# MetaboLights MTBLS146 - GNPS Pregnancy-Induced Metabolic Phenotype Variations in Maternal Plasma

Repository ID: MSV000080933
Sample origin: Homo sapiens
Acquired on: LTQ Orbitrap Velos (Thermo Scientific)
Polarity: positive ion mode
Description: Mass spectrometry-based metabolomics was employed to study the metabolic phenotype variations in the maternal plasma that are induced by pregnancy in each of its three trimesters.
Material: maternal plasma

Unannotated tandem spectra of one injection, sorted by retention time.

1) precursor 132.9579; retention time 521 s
{"mzs": [88.110, 88.995, 90.059, 97.051, 101.066, 105.108, 119.070],
 "intensities": [78, 1000, 64, 38, 601, 161, 20]}

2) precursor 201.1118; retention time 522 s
{"mzs": [101.124, 111.094, 129.101, 147.067, 155.056, 157.036, 165.083, 169.073, 171.071, 173.122, 183.094, 184.112, 186.149],
 "intensities": [36, 285, 1000, 75, 115, 27, 22, 51, 56, 37, 957, 24, 26]}

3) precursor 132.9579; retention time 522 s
{"mzs": [86.090, 87.120, 88.066, 88.983, 90.014, 91.093, 97.090, 101.023, 105.101, 115.004, 116.109],
 "intensities": [201, 229, 95, 1000, 53, 25, 29, 577, 166, 62, 29]}

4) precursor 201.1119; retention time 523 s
{"mzs": [101.104, 111.106, 129.085, 147.069, 155.061, 157.071, 165.114, 169.032, 171.045, 173.198, 183.108, 184.081, 186.128],
 "intensities": [41, 285, 875, 65, 110, 27, 26, 58, 45, 30, 1000, 25, 20]}

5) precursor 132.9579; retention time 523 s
{"mzs": [86.105, 87.062, 88.046, 88.975, 90.043, 91.084, 97.043, 100.997, 105.077, 115.123, 119.080],
 "intensities": [222, 225, 89, 1000, 65, 31, 36, 526, 166, 67, 25]}

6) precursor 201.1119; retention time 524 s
{"mzs": [101.112, 111.107, 129.086, 147.110, 155.081, 157.025, 165.130, 169.048, 171.005, 173.203, 183.119, 184.085],
 "intensities": [44, 278, 917, 70, 88, 22, 29, 55, 40, 33, 1000, 35]}

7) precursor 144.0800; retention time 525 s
{"mzs": [60.091, 67.098, 70.086, 79.908, 84.049, 85.028, 99.057, 100.061, 101.075, 102.079, 108.971, 111.106, 112.103, 113.046, 114.080, 115.051, 117.059, 118.135, 126.053, 127.116, 129.080, 141.121],
 "intensities": [20, 26, 57, 29, 406, 94, 86, 84, 182, 113, 46, 150, 1000, 31, 32, 66, 403, 41, 361, 353, 25, 44]}

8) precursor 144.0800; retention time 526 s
{"mzs": [98.109, 99.096, 100.033, 100.997, 109.090, 111.132, 112.114, 113.043, 114.049, 117.076, 118.138, 126.140, 127.067, 128.131, 129.077],
 "intensities": [696, 292, 42, 173, 87, 136, 1000, 39, 30, 448, 51, 625, 852, 106, 39]}

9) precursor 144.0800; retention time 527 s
{"mzs": [71.022, 72.068, 82.988, 85.080, 88.084, 90.966, 98.096, 101.051, 102.103, 111.113, 112.087, 116.158, 117.116, 118.119, 126.100, 127.102, 128.070],
 "intensities": [56, 38, 31, 65, 59, 25, 370, 76, 38, 52, 501, 278, 758, 48, 464, 1000, 39]}

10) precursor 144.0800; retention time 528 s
{"mzs": [85.024, 99.088, 101.022, 109.077, 117.154, 117.955, 126.170, 127.120, 128.140, 131.151],
 "intensities": [161, 252, 43, 38, 481, 37, 294, 1000, 80, 83]}

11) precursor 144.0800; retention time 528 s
{"mzs": [85.077, 98.087, 99.054, 100.133, 103.093, 109.112, 111.004, 116.143, 127.158, 127.927, 129.007],
 "intensities": [77, 193, 334, 42, 46, 32, 21, 108, 1000, 56, 30]}

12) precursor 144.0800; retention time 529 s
{"mzs": [85.103, 99.029, 100.080, 111.035, 112.112, 115.046, 117.122, 126.101, 127.139],
 "intensities": [87, 404, 97, 87, 232, 51, 733, 85, 1000]}

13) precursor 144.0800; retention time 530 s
{"mzs": [85.050, 88.066, 100.133, 102.110, 108.114, 116.132, 117.160, 118.094, 126.117, 127.071],
 "intensities": [46, 25, 135, 45, 101, 131, 896, 32, 150, 1000]}

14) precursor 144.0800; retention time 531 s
{"mzs": [69.016, 88.114, 99.063, 100.012, 101.022, 111.151, 114.936, 116.112, 117.121, 118.082, 127.049, 128.100, 129.041],
 "intensities": [25, 27, 47, 22, 101, 24, 29, 105, 338, 29, 1000, 25, 20]}

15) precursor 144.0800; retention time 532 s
{"mzs": [91.104, 98.134, 101.998, 112.090, 115.106, 116.096, 127.049, 128.043, 136.983],
 "intensities": [33, 429, 27, 360, 31, 110, 1000, 68, 27]}

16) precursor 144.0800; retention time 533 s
{"mzs": [56.997, 88.044, 99.009, 100.007, 111.075, 112.105, 116.062, 126.160, 127.091, 128.163, 129.127],
 "intensities": [22, 48, 339, 21, 45, 250, 130, 92, 1000, 44, 36]}

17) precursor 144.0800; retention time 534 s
{"mzs": [85.035, 92.979, 98.131, 99.129, 101.081, 102.121, 113.049, 114.944, 116.120, 117.158, 118.085, 126.089],
 "intensities": [102, 31, 500, 1000, 214, 204, 153, 24, 323, 932, 224, 77]}

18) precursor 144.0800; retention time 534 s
{"mzs": [58.063, 85.096, 99.123, 101.058, 107.122, 114.944, 118.112, 127.125],
 "intensities": [40, 31, 550, 87, 36, 124, 24, 1000]}

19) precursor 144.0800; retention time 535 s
{"mzs": [69.050, 74.106, 84.120, 85.055, 88.070, 98.101, 99.085, 100.957, 101.990, 109.134, 112.094, 116.137, 117.061, 126.144, 127.067],
 "intensities": [28, 68, 209, 123, 78, 214, 232, 76, 22, 35, 530, 175, 345, 89, 1000]}

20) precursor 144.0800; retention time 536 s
{"mzs": [85.057, 99.061, 100.010, 102.114, 112.072, 116.082, 117.112, 118.048, 126.099, 127.024],
 "intensities": [81, 304, 23, 25, 406, 21, 161, 28, 146, 1000]}

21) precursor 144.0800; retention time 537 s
{"mzs": [100.102, 101.020, 112.129, 126.141, 127.113],
 "intensities": [27, 34, 380, 82, 1000]}

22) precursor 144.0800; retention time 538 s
{"mzs": [85.027, 88.089, 100.091, 100.977, 102.066, 103.134, 112.078, 115.133, 117.139, 126.125, 127.036, 128.990],
 "intensities": [68, 38, 23, 34, 34, 46, 425, 39, 187, 248, 1000, 21]}

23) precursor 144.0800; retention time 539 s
{"mzs": [85.041, 88.106, 99.069, 100.065, 101.013, 103.106, 111.131, 112.076, 113.064, 114.126, 115.059, 116.065, 117.103, 126.098, 127.049],
 "intensities": [29, 26, 334, 20, 80, 21, 38, 417, 36, 26, 21, 114, 109, 118, 1000]}

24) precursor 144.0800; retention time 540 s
{"mzs": [84.092, 85.086, 88.075, 98.106, 99.095, 101.078, 102.142, 112.070, 115.081, 117.060, 126.099, 127.044],
 "intensities": [125, 26, 27, 222, 267, 38, 49, 372, 22, 34, 139, 1000]}

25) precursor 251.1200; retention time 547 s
{"mzs": [175.042, 191.077, 193.202, 194.199, 204.965, 206.133, 207.014, 209.076, 219.003, 223.002, 233.151, 237.082],
 "intensities": [24, 47, 26, 20, 86, 21, 54, 48, 197, 1000, 131, 24]}

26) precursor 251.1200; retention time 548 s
{"mzs": [190.955, 204.967, 206.079, 207.043, 209.075, 215.111, 218.973, 222.990, 233.184, 237.061],
 "intensities": [54, 93, 26, 46, 37, 28, 187, 1000, 125, 21]}

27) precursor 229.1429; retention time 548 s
{"mzs": [111.098, 129.102, 141.140, 147.079, 183.018, 185.042, 187.106, 193.128, 197.009, 199.041, 201.129, 211.160],
 "intensities": [80, 371, 40, 426, 38, 28, 34, 122, 61, 22, 22, 1000]}

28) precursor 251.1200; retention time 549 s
{"mzs": [190.991, 193.174, 204.984, 207.035, 209.073, 218.988, 221.079, 223.004, 233.165, 237.062],
 "intensities": [59, 23, 110, 42, 36, 192, 21, 1000, 99, 23]}

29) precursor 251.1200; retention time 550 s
{"mzs": [191.083, 204.973, 206.088, 206.985, 209.090, 218.966, 223.022, 233.095, 236.730],
 "intensities": [57, 86, 23, 68, 33, 203, 1000, 118, 33]}

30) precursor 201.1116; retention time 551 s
{"mzs": [101.091, 111.061, 129.085, 145.152, 147.062, 155.062, 157.042, 169.121, 171.137, 173.093, 183.112, 186.083],
 "intensities": [22, 269, 821, 25, 70, 45, 33, 77, 33, 44, 1000, 21]}

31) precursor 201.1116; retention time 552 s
{"mzs": [111.095, 129.071, 145.084, 147.091, 155.076, 157.025, 169.052, 170.878, 173.090, 183.108, 186.168],
 "intensities": [261, 855, 21, 54, 68, 30, 71, 35, 40, 1000, 25]}

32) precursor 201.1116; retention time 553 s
{"mzs": [111.112, 129.075, 147.115, 155.077, 157.047, 169.050, 171.056, 173.128, 183.136],
 "intensities": [260, 839, 59, 51, 31, 68, 37, 50, 1000]}

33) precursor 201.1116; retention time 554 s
{"mzs": [101.110, 111.078, 129.067, 145.053, 147.073, 155.034, 157.074, 165.165, 169.125, 171.000, 173.093, 183.080],
 "intensities": [46, 276, 838, 21, 59, 55, 33, 23, 72, 36, 44, 1000]}

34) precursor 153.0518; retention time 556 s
{"mzs": [81.092, 93.067, 109.110, 110.094, 121.053, 123.032, 125.095, 135.052, 136.055, 139.095],
 "intensities": [39, 80, 76, 27, 1000, 39, 501, 714, 64, 60]}

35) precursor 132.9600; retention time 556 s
{"mzs": [86.114, 87.101, 88.016, 88.932, 89.967, 100.994, 105.068, 115.065],
 "intensities": [37, 96, 36, 1000, 34, 240, 104, 24]}

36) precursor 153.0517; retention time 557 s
{"mzs": [83.088, 93.056, 111.097, 121.055, 123.074, 125.093, 135.074, 136.057, 139.080],
 "intensities": [44, 97, 164, 1000, 28, 372, 689, 48, 106]}

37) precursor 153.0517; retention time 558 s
{"mzs": [81.074, 93.093, 95.073, 97.131, 109.087, 110.141, 111.104, 121.044, 123.118, 125.087, 135.097, 136.046, 137.172, 139.140],
 "intensities": [39, 104, 47, 44, 55, 22, 134, 1000, 36, 415, 797, 36, 43, 73]}

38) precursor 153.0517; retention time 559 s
{"mzs": [83.079, 93.110, 97.098, 107.091, 109.148, 111.091, 121.034, 123.061, 125.062, 135.045, 136.022, 139.013],
 "intensities": [43, 92, 66, 150, 60, 178, 1000, 27, 403, 778, 50, 97]}

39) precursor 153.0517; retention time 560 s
{"mzs": [83.108, 93.109, 107.106, 110.144, 121.067, 123.042, 125.119, 135.097, 136.111],
 "intensities": [63, 75, 114, 27, 1000, 38, 384, 724, 50]}

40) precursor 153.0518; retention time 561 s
{"mzs": [83.082, 107.148, 109.150, 111.112, 121.075, 125.120, 135.129, 136.128, 139.147],
 "intensities": [48, 179, 84, 166, 1000, 431, 806, 45, 84]}

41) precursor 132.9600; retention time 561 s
{"mzs": [86.094, 87.032, 88.051, 88.940, 90.009, 100.991, 105.048, 115.006],
 "intensities": [67, 91, 54, 1000, 35, 343, 128, 28]}

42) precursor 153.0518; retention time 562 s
{"mzs": [79.033, 83.053, 93.055, 95.120, 97.087, 107.072, 109.112, 111.131, 121.056, 125.066, 135.063, 136.110, 139.066],
 "intensities": [32, 29, 82, 44, 37, 109, 71, 162, 1000, 348, 662, 38, 79]}

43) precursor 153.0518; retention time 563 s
{"mzs": [81.101, 83.093, 93.101, 107.068, 111.096, 121.069, 122.164, 123.075, 125.080, 135.085, 136.174, 139.050],
 "intensities": [46, 48, 88, 107, 173, 1000, 25, 23, 397, 744, 53, 98]}

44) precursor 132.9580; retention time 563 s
{"mzs": [87.071, 88.050, 88.985, 90.043, 101.053, 105.076, 115.129],
 "intensities": [122, 51, 1000, 32, 465, 155, 21]}

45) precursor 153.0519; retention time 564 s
{"mzs": [93.104, 95.070, 107.122, 111.103, 121.066, 125.072, 135.080, 136.005, 139.074],
 "intensities": [83, 36, 138, 132, 1000, 303, 627, 38, 71]}

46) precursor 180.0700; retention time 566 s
{"mzs": [105.075, 134.142, 135.104, 152.080, 162.088],
 "intensities": [1000, 51, 21, 100, 335]}

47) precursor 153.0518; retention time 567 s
{"mzs": [83.045, 93.094, 111.112, 121.071, 125.043, 135.083, 136.034, 139.116],
 "intensities": [30, 89, 162, 1000, 365, 691, 36, 77]}

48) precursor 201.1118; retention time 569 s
{"mzs": [111.078, 129.070, 145.193, 147.107, 155.058, 156.122, 157.080, 159.141, 169.130, 171.010, 173.104, 183.109, 186.196],
 "intensities": [263, 806, 22, 75, 50, 20, 31, 20, 70, 30, 38, 1000, 23]}

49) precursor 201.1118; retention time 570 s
{"mzs": [101.098, 111.102, 129.087, 145.107, 147.036, 155.107, 157.116, 169.019, 170.991, 173.061, 183.074],
 "intensities": [43, 276, 844, 24, 56, 51, 29, 74, 34, 47, 1000]}

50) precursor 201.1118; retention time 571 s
{"mzs": [101.125, 111.119, 129.086, 144.191, 147.093, 155.143, 157.134, 165.163, 169.082, 171.047, 173.069, 183.109],
 "intensities": [30, 272, 863, 29, 66, 44, 30, 28, 81, 34, 42, 1000]}

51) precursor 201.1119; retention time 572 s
{"mzs": [101.140, 111.114, 129.075, 147.089, 155.066, 157.062, 159.175, 165.110, 169.044, 171.068, 173.170, 183.104],
 "intensities": [36, 268, 815, 59, 51, 40, 20, 34, 81, 34, 46, 1000]}
